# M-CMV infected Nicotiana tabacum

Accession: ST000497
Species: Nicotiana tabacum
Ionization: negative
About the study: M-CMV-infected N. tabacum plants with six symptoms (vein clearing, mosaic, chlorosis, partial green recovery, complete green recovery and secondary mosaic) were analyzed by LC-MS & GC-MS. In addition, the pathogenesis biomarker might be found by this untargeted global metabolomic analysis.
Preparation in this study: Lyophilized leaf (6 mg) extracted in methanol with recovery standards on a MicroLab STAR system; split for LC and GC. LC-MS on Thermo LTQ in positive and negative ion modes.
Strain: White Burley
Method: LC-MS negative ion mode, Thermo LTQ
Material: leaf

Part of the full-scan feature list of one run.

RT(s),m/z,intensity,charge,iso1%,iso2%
102,361.3,8.1e2,-,-,-
102,571.3,7.0e2,-,-,-
102,376.2,5.6e2,-,-,-
103,393.1,2.1e3,1,19,20
103,272.1,1.9e3,-,-,-
103,373.2,1.4e3,1,41,-
103,366.0,1.1e3,-,-,-
103,352.1,1.1e3,-,-,-
103,273.1,6.5e2,-,-,-
103,529.3,6.0e2,1,44,-
103,146.0,4.7e3,-,-,-
103,355.0,1.8e3,1,34,-
103,419.1,7.6e2,-,-,-
104,201.2,4.1e3,1,16,-
104,100.2,2.0e3,-,-,-
104,351.1,1.4e3,-,-,-
104,190.2,1.4e3,-,-,-
104,246.0,1.4e3,-,-,-
104,243.1,2.4e3,-,-,-
104,333.1,8.5e2,-,-,-
104,325.0,5.8e2,-,-,-
104,665.9,5.3e2,-,-,-
105,187.1,5.0e3,-,-,-
105,230.9,2.6e3,-,-,-
105,217.1,2.3e3,-,-,-
105,429.3,1.3e3,-,-,-
105,293.1,8.3e2,-,-,-
105,515.2,5.4e2,-,-,-
105,388.6,5.2e2,-,-,-
105,403.2,8.6e2,-,-,-
105,383.2,7.0e2,-,-,-
105,425.1,6.2e2,-,-,-
105,435.4,5.5e2,-,-,-
106,178.2,2.6e3,-,-,-
106,385.1,2.1e3,-,-,-
106,447.3,1.5e3,-,-,-
106,290.2,6.4e2,-,-,-
106,379.2,6.3e2,-,-,-
106,337.2,5.7e2,-,-,-
107,343.1,3.3e3,-,-,-
107,233.1,2.2e3,-,-,-
107,263.1,1.6e3,-,-,-
107,160.3,9.0e2,-,-,-
107,431.3,8.7e2,-,-,-
107,594.2,6.9e2,1,34,-
107,335.1,6.8e2,-,-,-
107,369.2,6.6e2,-,-,-
107,336.3,5.5e2,-,-,-
108,262.2,1.2e3,-,-,-
108,314.0,9.1e2,-,-,-
108,370.2,5.2e2,-,-,-
108,317.1,3.3e3,-,-,-
108,258.2,1.5e3,-,-,-
108,361.1,8.4e2,-,-,-
108,319.5,7.1e2,-,-,-
108,291.1,6.5e2,-,-,-
109,287.0,2.1e3,-,-,-
109,236.7,1.9e3,-,-,-
109,389.2,7.4e2,-,-,-
109,292.1,6.1e2,-,-,-
109,572.3,5.8e2,-,-,-
110,403.1,6.6e2,-,-,-
111,421.1,7.6e2,-,-,-
111,189.0,1.7e3,-,-,-
111,381.2,1.1e3,-,-,-
112,285.0,2.2e3,-,-,-
112,155.1,1.6e3,-,-,-
112,311.2,1.5e3,1,30,-
112,329.2,1.5e3,-,-,-
112,377.2,5.7e2,-,-,-
113,504.2,5.1e3,1,26,9
113,433.1,4.0e3,-,-,-
113,304.1,1.1e3,-,-,-
113,303.1,8.3e2,-,-,-
113,509.2,1.7e3,1,27,-
113,405.2,6.7e2,1,41,-
114,403.2,1.2e3,-,-,-
114,180.0,4.0e3,-,-,-
114,342.0,3.0e3,-,-,-
114,230.0,2.7e3,-,-,-
114,242.1,1.5e3,-,-,-
114,346.1,8.5e2,-,-,-
114,386.2,7.3e2,-,-,-
114,458.2,6.7e2,-,-,-
114,347.1,6.0e2,-,-,-
114,459.6,5.1e2,-,-,-
115,88.3,3.9e3,-,-,-
115,256.2,3.3e3,-,-,-
115,218.0,2.7e3,-,-,-
115,217.1,2.6e3,-,-,-
115,231.1,2.6e3,-,-,-
115,244.1,2.0e3,-,-,-
115,345.1,1.9e3,-,-,-
115,315.1,1.7e3,-,-,-
115,385.2,1.6e3,-,-,-
115,229.1,1.5e3,-,-,-
115,384.2,1.5e3,-,-,-
115,240.1,1.4e3,-,-,-
115,383.2,1.4e3,-,-,-
115,317.3,1.2e3,-,-,-
115,359.2,1.2e3,1,34,-
115,343.1,1.2e3,-,-,-
115,452.3,1.2e3,1,24,-
115,216.2,1.1e3,-,-,-
115,289.1,1.1e3,-,-,-
115,257.2,1.1e3,-,-,-
115,274.1,1.1e3,-,-,-
115,344.1,1.0e3,-,-,-
115,382.2,9.6e2,-,-,-
115,358.3,9.5e2,-,-,-
115,321.2,9.4e2,-,-,-
115,539.5,8.8e2,-,-,-
115,373.2,8.5e2,-,-,-
115,540.4,8.1e2,-,-,-
115,341.3,7.8e2,-,-,-
115,356.2,7.5e2,-,-,-
115,334.0,7.0e2,-,-,-
115,366.3,6.8e2,-,-,-
115,352.1,6.7e2,-,-,-
115,712.4,6.6e2,-,-,-
115,713.3,6.3e2,-,-,-
115,290.0,5.9e2,-,-,-
115,296.2,5.9e2,-,-,-
115,714.4,5.8e2,1,61,-
115,413.2,5.1e2,-,-,-
115,355.1,1.5e3,-,-,-
115,265.2,1.3e3,-,-,-
115,228.2,1.1e3,-,-,-
115,215.1,1.1e3,-,-,-
115,323.1,1.0e3,-,-,-
115,259.1,9.6e2,-,-,-
115,443.3,5.6e2,-,-,-
115,322.2,5.1e2,-,-,-
116,235.1,1.0e3,-,-,-
116,333.1,6.5e2,-,-,-
116,306.1,5.1e2,-,-,-
116,270.1,2.6e3,-,-,-
116,245.1,2.4e3,1,25,-
116,353.1,2.1e3,1,26,-
116,398.5,1.1e3,-,-,-
116,188.1,1.0e3,-,-,-
116,275.2,9.8e2,-,-,-
116,431.3,8.6e2,-,-,-
116,457.2,6.6e2,-,-,-
116,260.1,5.6e2,-,-,-
116,421.1,5.4e2,-,-,-
117,222.1,2.1e3,-,-,-
117,236.2,2.0e3,-,-,-
117,247.1,1.8e3,-,-,-
117,403.2,1.5e3,-,-,-
117,258.2,1.4e3,-,-,-
117,210.1,1.2e3,-,-,-
117,449.3,9.2e2,-,-,-
117,224.2,9.2e2,-,-,-
117,551.2,8.9e2,-,-,-
117,248.1,7.4e2,-,-,-
117,282.1,6.4e2,-,-,-
117,243.1,3.2e3,-,-,-
117,326.1,9.1e2,-,-,-
117,208.1,6.9e2,-,-,-
118,254.4,2.4e3,-,-,-
118,515.3,1.2e3,1,33,29
118,265.1,1.1e3,-,-,-
118,335.2,8.8e2,-,-,-
118,369.1,7.3e2,-,-,-
119,327.2,4.0e3,1,19,28
119,266.1,1.4e3,-,-,-
119,331.2,1.1e3,-,-,-
119,365.2,1.0e3,-,-,-
120,399.2,1.6e3,-,-,-
120,504.2,1.3e3,-,-,-
120,111.1,1.2e3,-,-,-
120,319.5,7.3e2,-,-,-
120,422.9,7.0e2,-,-,-
120,314.3,5.3e2,-,-,-
120,278.2,1.1e3,-,-,-
120,401.3,6.5e2,-,-,-
121,324.2,3.6e3,1,31,-
121,481.2,1.1e3,-,-,-
121,400.4,8.9e2,-,-,-
121,314.8,8.6e2,-,-,-
121,739.2,7.0e2,1,56,-
121,482.2,6.5e2,1,48,-
121,359.2,7.7e2,-,-,-
121,275.1,6.9e2,-,-,-
121,441.3,6.4e2,1,44,-
121,274.3,6.0e2,-,-,-
121,592.3,5.6e2,-,-,-
121,316.5,5.1e2,-,-,-
122,436.3,2.2e3,1,36,14
122,387.2,1.7e3,1,39,-
122,251.0,1.6e3,-,-,-
122,403.3,1.3e3,-,-,-
122,445.2,8.4e2,-,-,-
122,511.2,7.9e2,1,37,-
122,402.8,5.6e2,-,-,-
122,358.2,5.6e2,-,-,-
122,586.3,5.5e2,-,-,-
122,446.3,5.8e2,-,-,-
123,252.0,4.3e3,1,23,-
